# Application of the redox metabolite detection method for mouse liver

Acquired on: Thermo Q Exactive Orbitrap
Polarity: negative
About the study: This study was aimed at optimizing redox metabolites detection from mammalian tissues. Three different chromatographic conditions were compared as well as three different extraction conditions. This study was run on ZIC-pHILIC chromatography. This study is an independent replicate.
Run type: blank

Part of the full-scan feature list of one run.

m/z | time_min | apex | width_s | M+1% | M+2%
166.054 | 6.87 | 3.1e5 | 115 | - | -
112.986 | 6.95 | 1.4e6 | 9 | - | -
265.148 | 6.95 | 9.5e5 | 5 | 11 | 4
121.030 | 6.95 | 5.4e5 | 17 | - | -
524.976 | 6.95 | 2.7e5 | 3 | - | -
624.972 | 6.95 | 2.1e5 | 3 | 9 | -
514.285 | 6.95 | 2.0e5 | 4 | 30 | -
724.967 | 6.95 | 1.2e5 | 6 | - | -
87.045 | 7.07 | 1.7e5 | 253 | - | -
424.982 | 7.07 | 1.2e5 | 4 | - | -
394.965 | 7.09 | 2.3e5 | 3 | 16 | 7
524.975 | 7.09 | 2.0e5 | 4 | - | -
514.284 | 7.09 | 1.7e5 | 4 | 29 | -
624.971 | 7.09 | 1.7e5 | 3 | 13 | -
96.977 | 7.15 | 1.1e5 | 11 | - | -
115.076 | 7.22 | 4.2e5 | 8 | - | -
147.030 | 7.22 | 2.3e5 | 68 | - | -
96.977 | 7.30 | 1.1e5 | 6 | - | -
112.986 | 7.32 | 1.4e6 | 26 | - | -
265.148 | 7.32 | 1.2e6 | 5 | 11 | 5
394.966 | 7.32 | 8.0e5 | 3 | 16 | 8
121.030 | 7.32 | 5.8e5 | 29 | - | -
524.976 | 7.32 | 3.7e5 | 3 | 16 | -
624.972 | 7.32 | 3.5e5 | 3 | - | -
514.285 | 7.32 | 3.1e5 | 3 | 31 | -
100.986 | 7.32 | 2.6e5 | 24 | - | -
424.982 | 7.32 | 2.5e5 | 3 | - | -
724.966 | 7.32 | 1.4e5 | 6 | - | -
115.076 | 7.40 | 4.4e5 | 6 | - | -
394.965 | 7.45 | 5.7e5 | 4 | 14 | 8
76.970 | 7.45 | 2.5e5 | 266 | - | -
524.975 | 7.45 | 2.4e5 | 4 | 9 | -
624.971 | 7.45 | 2.2e5 | 4 | - | -
147.030 | 7.45 | 1.6e5 | 6 | - | -
424.982 | 7.45 | 1.1e5 | 4 | - | -
266.151 | 7.47 | 1.1e5 | 5 | - | -
115.076 | 7.52 | 4.4e5 | 9 | - | -
101.061 | 7.55 | 2.2e5 | 78 | - | -
112.986 | 7.57 | 1.4e6 | 24 | - | -
265.148 | 7.57 | 8.6e5 | 4 | 12 | -
394.965 | 7.57 | 8.2e5 | 3 | 16 | 8
524.975 | 7.57 | 3.1e5 | 3 | 8 | -
624.971 | 7.57 | 2.5e5 | 3 | 8 | -
514.284 | 7.57 | 2.0e5 | 3 | 34 | -
147.030 | 7.57 | 1.9e5 | 9 | - | -
424.982 | 7.57 | 1.4e5 | 3 | - | -
135.030 | 7.60 | 1.5e5 | 125 | - | -
96.978 | 7.62 | 1.0e5 | 9 | - | -
91.022 | 7.70 | 7.0e5 | 51 | - | -
394.965 | 7.72 | 7.3e5 | 3 | 15 | 9
121.029 | 7.72 | 5.6e5 | 20 | - | -
394.965 | 7.80 | 4.6e5 | 3 | 16 | 9
524.975 | 7.80 | 2.2e5 | 4 | 9 | -
514.284 | 7.80 | 1.3e5 | 4 | 27 | -
624.971 | 7.80 | 1.2e5 | 4 | 14 | -
424.982 | 7.80 | 1.1e5 | 5 | - | -
96.978 | 7.90 | 1.0e5 | 17 | - | -
89.024 | 7.93 | 4.8e5 | 51 | - | -
115.076 | 7.93 | 4.6e5 | 9 | - | -
394.965 | 7.93 | 3.9e5 | 3 | 17 | 9
111.009 | 7.93 | 1.0e5 | 103 | - | -
115.040 | 7.95 | 2.0e5 | 347 | - | -
117.019 | 7.98 | 3.1e5 | 63 | - | -
147.030 | 7.98 | 2.5e5 | 30 | 7 | -
394.965 | 8.03 | 5.3e5 | 3 | 15 | 9
524.975 | 8.03 | 2.3e5 | 5 | 18 | -
514.285 | 8.03 | 1.5e5 | 6 | 27 | -
624.971 | 8.03 | 1.4e5 | 4 | - | -
424.982 | 8.03 | 1.3e5 | 5 | - | -
394.965 | 8.15 | 2.1e6 | 3 | 15 | 9
265.148 | 8.15 | 1.1e6 | 5 | 16 | 4
121.029 | 8.15 | 6.1e5 | 36 | - | -
424.982 | 8.15 | 4.9e5 | 3 | 6 | -
514.284 | 8.15 | 4.8e5 | 3 | 29 | -
524.975 | 8.15 | 4.5e5 | 3 | 11 | -
324.988 | 8.15 | 2.9e5 | 3 | - | -
153.997 | 8.15 | 2.8e5 | 6 | - | -
364.991 | 8.15 | 2.7e5 | 3 | - | -
306.985 | 8.15 | 2.0e5 | 3 | - | -
624.971 | 8.15 | 1.9e5 | 3 | 14 | -
197.987 | 8.15 | 1.6e5 | 6 | - | -
496.274 | 8.15 | 1.6e5 | 3 | 26 | -
257.981 | 8.15 | 1.1e5 | 3 | - | -
512.269 | 8.15 | 1.1e5 | 3 | 30 | -
132.868 | 8.15 | 1.0e5 | 17 | - | -
224.060 | 8.15 | 1.0e5 | 3 | - | -
112.986 | 8.18 | 1.6e6 | 41 | - | -
115.076 | 8.18 | 4.5e5 | 12 | - | -
91.022 | 8.28 | 7.2e5 | 24 | - | -
265.148 | 8.30 | 9.1e5 | 5 | 15 | -
524.975 | 8.30 | 3.6e5 | 3 | 11 | -
514.284 | 8.30 | 3.1e5 | 4 | 29 | -
624.971 | 8.30 | 1.6e5 | 4 | - | -
394.965 | 8.30 | 1.1e6 | 3 | 16 | 9
424.982 | 8.30 | 3.6e5 | 3 | - | -
364.991 | 8.30 | 1.9e5 | 3 | - | -
324.988 | 8.30 | 1.8e5 | 3 | - | -
197.987 | 8.30 | 1.3e5 | 6 | - | -
143.108 | 8.35 | 1.1e6 | 21 | - | -
89.024 | 8.35 | 4.8e5 | 24 | 4 | -
147.030 | 8.35 | 2.5e5 | 38 | - | -
135.030 | 8.35 | 1.9e5 | 50 | - | -
115.076 | 8.38 | 4.4e5 | 12 | - | -
96.977 | 8.38 | 1.0e5 | 12 | - | -
394.965 | 8.42 | 7.4e5 | 3 | 16 | 8
524.975 | 8.42 | 1.5e5 | 5 | - | -
624.971 | 8.43 | 1.2e5 | 5 | 11 | -
94.981 | 8.53 | 2.6e6 | 15 | - | -
265.148 | 8.53 | 1.0e6 | 3 | 12 | 4
524.975 | 8.53 | 3.9e5 | 3 | 11 | -
514.284 | 8.53 | 2.7e5 | 6 | 29 | -
424.982 | 8.53 | 2.4e5 | 4 | - | -
624.971 | 8.53 | 2.3e5 | 3 | - | -
324.988 | 8.53 | 1.2e5 | 5 | - | -
496.274 | 8.53 | 1.0e5 | 4 | 28 | -
394.965 | 8.55 | 1.4e6 | 3 | 14 | 8
364.991 | 8.55 | 1.6e5 | 3 | 22 | -
306.985 | 8.55 | 1.3e5 | 3 | - | -
90.971 | 8.55 | 2.6e5 | 98 | - | -
153.997 | 8.55 | 1.6e5 | 6 | - | -
91.022 | 8.60 | 6.8e5 | 6 | - | -
115.076 | 8.60 | 4.4e5 | 8 | - | -
394.965 | 8.68 | 1.8e6 | 3 | 15 | 9
121.029 | 8.68 | 5.6e5 | 15 | - | -
115.076 | 8.68 | 3.9e5 | 8 | - | -
364.991 | 8.68 | 2.9e5 | 3 | - | -
424.982 | 8.68 | 2.8e5 | 3 | 7 | -
514.284 | 8.68 | 2.7e5 | 3 | 27 | -
524.975 | 8.68 | 2.4e5 | 9 | 10 | -
153.997 | 8.68 | 2.1e5 | 6 | - | -
197.987 | 8.68 | 1.5e5 | 6 | - | -
306.985 | 8.68 | 1.4e5 | 3 | - | -
324.988 | 8.68 | 1.1e5 | 3 | - | -
162.960 | 8.68 | 1.0e5 | 142 | - | -
624.971 | 8.68 | 1.0e5 | 8 | 13 | -
143.108 | 8.71 | 1.1e6 | 8 | - | -
91.022 | 8.71 | 6.5e5 | 17 | 3 | -
94.981 | 8.86 | 2.5e6 | 12 | - | -
116.929 | 8.88 | 1.8e5 | 69 | - | -
228.932 | 8.88 | 1.5e5 | 186 | - | -
89.024 | 8.91 | 4.0e5 | 9 | - | -
394.965 | 8.95 | 1.9e6 | 3 | 16 | 9
135.971 | 8.96 | 7.3e5 | 38 | - | -
364.991 | 8.96 | 2.6e5 | 3 | 14 | -
153.997 | 8.96 | 2.5e5 | 15 | - | -
306.985 | 8.96 | 1.7e5 | 3 | 13 | -
197.987 | 8.96 | 1.5e5 | 15 | - | -
138.020 | 8.96 | 1.2e5 | 871 | - | -
112.986 | 8.98 | 1.4e6 | 30 | - | -
91.022 | 9.01 | 6.6e5 | 30 | - | -
115.076 | 9.01 | 4.5e5 | 12 | - | -
90.971 | 9.01 | 2.9e5 | 18 | - | -
147.030 | 9.01 | 2.1e5 | 20 | - | -
162.960 | 9.01 | 1.2e5 | 27 | - | -
143.108 | 9.03 | 1.1e6 | 80 | - | -
121.029 | 9.03 | 5.8e5 | 39 | - | -
100.986 | 9.03 | 2.6e5 | 72 | - | -
265.148 | 9.06 | 1.9e6 | 11 | 11 | 5
524.975 | 9.06 | 7.6e5 | 4 | 8 | -
624.971 | 9.06 | 3.0e5 | 4 | 11 | -
496.274 | 9.06 | 2.2e5 | 12 | 33 | -
297.153 | 9.06 | 1.4e5 | 12 | - | -
460.253 | 9.06 | 1.1e5 | 3 | 31 | -
424.982 | 9.08 | 6.0e5 | 11 | 9 | -
112.986 | 9.11 | 1.5e6 | 8 | - | -
514.284 | 9.18 | 7.6e5 | 12 | 27 | 4
512.269 | 9.18 | 1.2e5 | 9 | 30 | -
115.076 | 9.33 | 4.2e5 | 8 | - | -
147.030 | 9.33 | 2.5e5 | 21 | - | -
324.988 | 9.33 | 2.4e5 | 5 | - | -
129.019 | 9.33 | 1.5e5 | 467 | - | -
96.960 | 9.61 | 3.3e5 | 11 | - | -
118.942 | 9.61 | 2.1e5 | 11 | - | -
232.925 | 9.61 | 1.1e5 | 31 | - | -
94.981 | 9.64 | 2.8e6 | 47 | - | -
115.076 | 9.64 | 3.7e5 | 8 | - | -
89.024 | 9.69 | 4.3e5 | 6 | - | -
394.965 | 9.71 | 1.5e6 | 5 | 15 | 8
96.960 | 9.71 | 6.1e5 | 6 | - | -
324.988 | 9.71 | 1.7e5 | 5 | - | -
364.991 | 9.71 | 1.5e5 | 5 | 14 | -
306.985 | 9.71 | 1.1e5 | 5 | - | -
115.076 | 9.74 | 4.1e5 | 6 | - | -
135.971 | 9.81 | 8.9e5 | 102 | - | -
121.029 | 9.81 | 5.7e5 | 49 | - | -
514.284 | 9.84 | 4.9e5 | 3 | 25 | -
116.929 | 9.84 | 2.9e5 | 68 | - | -
524.975 | 9.84 | 2.8e5 | 5 | 11 | -
424.982 | 9.84 | 2.1e5 | 5 | 7 | -
364.991 | 9.84 | 1.9e5 | 3 | - | -
306.985 | 9.84 | 1.6e5 | 3 | 13 | -
496.274 | 9.84 | 1.4e5 | 5 | 29 | -
266.151 | 9.84 | 1.0e5 | 12 | - | -
96.960 | 9.89 | 9.3e5 | 11 | - | -
224.906 | 9.89 | 1.1e5 | 50 | - | -
216.909 | 9.91 | 1.8e5 | 25 | - | -
91.022 | 9.96 | 6.4e5 | 16 | - | -
118.942 | 9.96 | 4.2e5 | 31 | - | -
194.906 | 9.96 | 3.6e5 | 37 | - | -
158.935 | 9.99 | 1.7e5 | 47 | - | -
101.061 | 10.06 | 1.9e5 | 291 | - | -
129.092 | 10.10 | 1.7e5 | 147 | - | -
91.022 | 10.13 | 6.3e5 | 24 | - | -
324.988 | 10.13 | 1.3e5 | 6 | - | -
143.108 | 10.24 | 1.0e6 | 64 | - | -
115.076 | 10.24 | 3.9e5 | 13 | - | -
90.971 | 10.24 | 3.0e5 | 63 | - | -
147.030 | 10.24 | 2.2e5 | 73 | - | -
112.986 | 10.28 | 1.9e6 | 120 | - | -
265.148 | 10.28 | 1.1e6 | 8 | 13 | 4
89.024 | 10.28 | 4.3e5 | 64 | 5 | -
117.019 | 10.28 | 3.1e5 | 195 | - | -
524.975 | 10.28 | 2.8e5 | 8 | 9 | -
84.991 | 10.28 | 2.2e5 | 20 | - | -
324.988 | 10.28 | 1.3e5 | 8 | - | -
496.274 | 10.28 | 1.3e5 | 8 | 31 | -
178.977 | 10.28 | 1.2e5 | 196 | - | -
514.284 | 10.30 | 4.5e5 | 8 | 28 | 4
424.982 | 10.30 | 2.5e5 | 4 | 9 | -
624.971 | 10.30 | 1.0e5 | 8 | 16 | -
115.004 | 10.35 | 1.2e5 | 37 | - | -
154.947 | 10.54 | 2.1e5 | 448 | - | -
172.958 | 10.57 | 7.3e5 | 539 | - | -
394.965 | 10.61 | 1.8e6 | 8 | 15 | 9
121.030 | 10.61 | 5.2e5 | 11 | - | -
306.985 | 10.61 | 1.7e5 | 8 | 13 | -
364.991 | 10.61 | 1.5e5 | 8 | 17 | -
324.988 | 10.64 | 1.0e5 | 8 | - | -
91.022 | 10.75 | 6.2e5 | 13 | 4 | -
115.076 | 10.75 | 4.0e5 | 35 | - | -
121.029 | 10.79 | 4.8e5 | 18 | - | -
90.971 | 10.83 | 3.2e5 | 74 | - | -
91.022 | 10.90 | 5.6e5 | 9 | - | -
240.871 | 10.94 | 2.5e5 | 34 | - | -
265.148 | 11.01 | 1.1e6 | 7 | 13 | 4
91.022 | 11.01 | 5.7e5 | 7 | - | -
514.284 | 11.01 | 4.4e5 | 10 | 24 | -
237.871 | 11.01 | 1.9e5 | 32 | - | -
524.975 | 11.01 | 1.8e5 | 7 | 10 | -
624.971 | 11.01 | 1.1e5 | 5 | - | -
496.274 | 11.01 | 1.1e5 | 11 | - | -
394.965 | 11.05 | 3.5e6 | 4 | 15 | 9
153.997 | 11.05 | 3.2e5 | 11 | - | -
306.985 | 11.05 | 2.5e5 | 4 | 14 | -
364.991 | 11.05 | 2.1e5 | 4 | 19 | 5
238.870 | 11.05 | 2.0e5 | 27 | - | -
234.872 | 11.05 | 1.7e5 | 31 | - | -
197.987 | 11.05 | 1.6e5 | 44 | - | -
257.981 | 11.05 | 1.4e5 | 4 | - | -
242.873 | 11.05 | 1.0e5 | 34 | - | -
236.870 | 11.05 | 1.0e5 | 34 | - | -
89.024 | 11.12 | 4.2e5 | 64 | - | -
91.022 | 11.16 | 6.3e5 | 18 | - | -
121.029 | 11.16 | 5.4e5 | 53 | - | -
424.982 | 11.27 | 3.5e5 | 6 | 8 | -
135.030 | 11.27 | 1.9e5 | 175 | - | -
324.988 | 11.27 | 1.6e5 | 6 | - | -
115.076 | 11.37 | 3.5e5 | 9 | - | -
100.986 | 11.37 | 2.5e5 | 109 | - | -
162.960 | 11.41 | 1.2e5 | 131 | - | -
143.108 | 11.45 | 1.0e6 | 20 | - | -
91.022 | 11.45 | 6.1e5 | 9 | - | -
147.030 | 11.45 | 1.8e5 | 46 | - | -
91.022 | 11.74 | 5.9e5 | 18 | - | -
115.076 | 11.74 | 4.0e5 | 48 | - | -
496.274 | 11.85 | 1.6e5 | 8 | 24 | -
515.288 | 11.85 | 1.6e5 | 8 | 18 | -
512.269 | 11.85 | 1.2e5 | 8 | 27 | -
147.030 | 11.96 | 1.8e5 | 35 | - | -
143.108 | 12.03 | 1.0e6 | 55 | - | -
91.022 | 12.03 | 6.0e5 | 28 | - | -
121.029 | 12.03 | 4.7e5 | 28 | - | -
89.024 | 12.03 | 4.3e5 | 61 | - | -
129.019 | 12.03 | 1.2e5 | 185 | - | -
394.965 | 12.09 | 9.8e5 | 4 | 17 | 8
514.284 | 12.09 | 6.2e5 | 4 | 25 | -
424.982 | 12.09 | 1.6e5 | 4 | - | -
512.269 | 12.09 | 1.6e5 | 4 | 30 | -
324.988 | 12.09 | 1.1e5 | 4 | - | -
76.970 | 12.14 | 1.6e5 | 127 | - | -
154.947 | 12.14 | 1.5e5 | 178 | - | -
90.971 | 12.36 | 3.1e5 | 31 | - | -
112.986 | 12.43 | 1.2e6 | 68 | - | -
514.284 | 12.43 | 8.7e5 | 4 | 25 | 4
265.148 | 12.43 | 7.1e5 | 8 | 12 | 5
115.076 | 12.43 | 4.0e5 | 22 | - | -
424.982 | 12.43 | 2.6e5 | 4 | 12 | -
324.988 | 12.43 | 2.3e5 | 4 | - | -
162.960 | 12.43 | 1.5e5 | 20 | - | -
512.268 | 12.43 | 1.5e5 | 4 | 26 | -
524.975 | 12.43 | 1.4e5 | 7 | - | -
122.968 | 12.43 | 1.2e5 | 401 | - | -
496.274 | 12.43 | 1.1e5 | 4 | 26 | -
133.087 | 12.47 | 1.5e5 | 276 | - | -
325.184 | 12.51 | 9.0e5 | 4 | 20 | 4
311.169 | 12.51 | 7.3e5 | 4 | 20 | -
339.200 | 12.51 | 5.1e5 | 4 | 21 | -
116.929 | 12.51 | 3.2e5 | 9 | - | -
194.906 | 12.51 | 2.7e5 | 9 | - | -
297.153 | 12.51 | 2.1e5 | 4 | 19 | -
143.108 | 12.54 | 9.5e5 | 11 | - | -
91.022 | 12.54 | 6.2e5 | 18 | - | -
514.284 | 12.56 | 2.1e5 | 8 | 31 | -
394.965 | 12.58 | 1.1e6 | 4 | 15 | 8
147.030 | 12.58 | 1.6e5 | 26 | - | -
151.040 | 12.58 | 1.5e5 | 260 | - | -
364.991 | 12.58 | 1.0e5 | 4 | - | -
162.960 | 12.72 | 1.5e5 | 15 | - | -
112.986 | 12.76 | 1.2e6 | 22 | - | -
524.975 | 12.83 | 1.7e5 | 4 | - | -
89.024 | 12.94 | 3.9e5 | 9 | - | -
90.971 | 12.94 | 3.3e5 | 26 | - | -
147.030 | 12.94 | 2.0e5 | 96 | - | -
115.076 | 12.98 | 3.8e5 | 22 | - | -
156.943 | 12.98 | 3.2e5 | 528 | - | -
90.971 | 13.13 | 3.3e5 | 26 | - | -
117.019 | 13.13 | 2.1e5 | 166 | - | -
112.986 | 13.16 | 1.2e6 | 28 | - | -
115.040 | 13.20 | 1.7e5 | 9 | - | -
143.108 | 13.31 | 8.8e5 | 9 | - | -
265.148 | 13.31 | 5.4e5 | 4 | 12 | 5
514.284 | 13.31 | 3.6e5 | 4 | 29 | -
94.981 | 13.38 | 1.7e6 | 24 | - | -
91.022 | 13.42 | 6.1e5 | 37 | - | -
121.029 | 13.49 | 4.5e5 | 46 | - | -
115.040 | 13.49 | 1.7e5 | 37 | - | -
143.108 | 13.56 | 9.2e5 | 22 | - | -
90.971 | 13.60 | 3.0e5 | 13 | - | -
89.024 | 13.71 | 3.8e5 | 15 | - | -
115.076 | 13.71 | 3.8e5 | 28 | - | -
115.076 | 13.89 | 3.6e5 | 9 | - | -
91.022 | 13.93 | 6.0e5 | 9 | - | -
89.024 | 14.00 | 3.9e5 | 10 | - | -
143.108 | 14.05 | 8.9e5 | 19 | - | -
121.029 | 14.05 | 4.4e5 | 6 | - | -
89.024 | 14.08 | 4.3e5 | 5 | - | -
94.981 | 14.10 | 1.7e6 | 42 | - | -
91.022 | 14.15 | 6.0e5 | 8 | - | -
89.024 | 14.15 | 3.6e5 | 8 | - | -
115.040 | 14.15 | 1.6e5 | 16 | - | -
121.029 | 14.18 | 4.6e5 | 27 | - | -
143.108 | 14.25 | 9.7e5 | 8 | - | -
112.986 | 14.28 | 1.2e6 | 29 | - | -
151.040 | 14.28 | 1.4e5 | 34 | - | -
115.076 | 14.30 | 3.9e5 | 26 | - | -
116.928 | 14.43 | 3.6e5 | 36 | - | -
143.108 | 14.45 | 9.0e5 | 6 | - | -
91.022 | 14.45 | 6.4e5 | 20 | - | -
89.024 | 14.48 | 3.9e5 | 15 | - | -
222.915 | 14.48 | 2.4e5 | 449 | - | -
90.971 | 14.56 | 2.7e5 | 32 | - | -
143.108 | 14.58 | 9.5e5 | 8 | - | -
115.076 | 14.58 | 3.8e5 | 20 | - | -
94.993 | 14.58 | 1.0e5 | 99 | - | -
121.029 | 14.61 | 4.4e5 | 38 | - | -
91.022 | 14.66 | 5.9e5 | 6 | - | -
143.108 | 14.68 | 9.5e5 | 18 | - | -
116.928 | 14.68 | 3.5e5 | 15 | - | -
101.061 | 14.68 | 1.6e5 | 6 | - | -
122.968 | 14.73 | 1.4e5 | 92 | - | -
112.986 | 14.78 | 9.7e5 | 20 | - | -
91.022 | 14.78 | 5.8e5 | 8 | 4 | -
115.076 | 14.78 | 3.8e5 | 5 | - | -
94.993 | 14.81 | 1.1e5 | 14 | - | -
151.040 | 14.83 | 1.4e5 | 229 | - | -
115.040 | 14.88 | 1.8e5 | 235 | - | -
115.076 | 14.96 | 3.6e5 | 14 | - | -
91.022 | 14.98 | 6.2e5 | 17 | - | -
262.907 | 14.98 | 1.5e5 | 333 | - | -
394.965 | 15.01 | 4.1e5 | 6 | 17 | 11
116.928 | 15.01 | 3.0e5 | 17 | - | -
143.108 | 15.03 | 9.0e5 | 56 | - | -
101.061 | 15.06 | 1.9e5 | 344 | - | -
117.019 | 15.06 | 1.8e5 | 68 | - | -
94.993 | 15.06 | 1.2e5 | 20 | - | -
112.986 | 15.16 | 1.1e6 | 8 | - | -
91.022 | 15.26 | 5.8e5 | 9 | - | -
121.029 | 15.26 | 4.3e5 | 21 | - | -
116.929 | 15.36 | 3.2e5 | 14 | - | -
135.971 | 15.36 | 2.9e5 | 14 | - | -
90.971 | 15.36 | 2.6e5 | 11 | - | -
94.993 | 15.39 | 1.4e5 | 24 | - | -
135.971 | 15.44 | 2.9e5 | 62 | - | -
147.030 | 15.44 | 1.6e5 | 89 | - | -
194.906 | 15.49 | 2.7e5 | 216 | - | -
91.022 | 15.56 | 6.0e5 | 12 | - | -
89.024 | 15.56 | 3.6e5 | 15 | - | -
115.076 | 15.56 | 3.4e5 | 9 | - | -
121.029 | 15.59 | 4.0e5 | 6 | - | -
122.968 | 15.59 | 1.9e5 | 48 | - | -
90.971 | 15.69 | 2.3e5 | 18 | - | -
117.019 | 15.69 | 1.6e5 | 18 | - | -
112.986 | 15.79 | 9.5e5 | 17 | - | -
122.968 | 15.79 | 2.0e5 | 39 | - | -
91.022 | 15.81 | 5.7e5 | 6 | - | -
90.971 | 15.84 | 2.3e5 | 172 | - | -
143.108 | 15.94 | 8.7e5 | 11 | - | -
115.076 | 15.94 | 3.9e5 | 23 | - | -
89.024 | 15.94 | 3.8e5 | 20 | - | -
112.986 | 15.96 | 1.1e6 | 14 | - | -
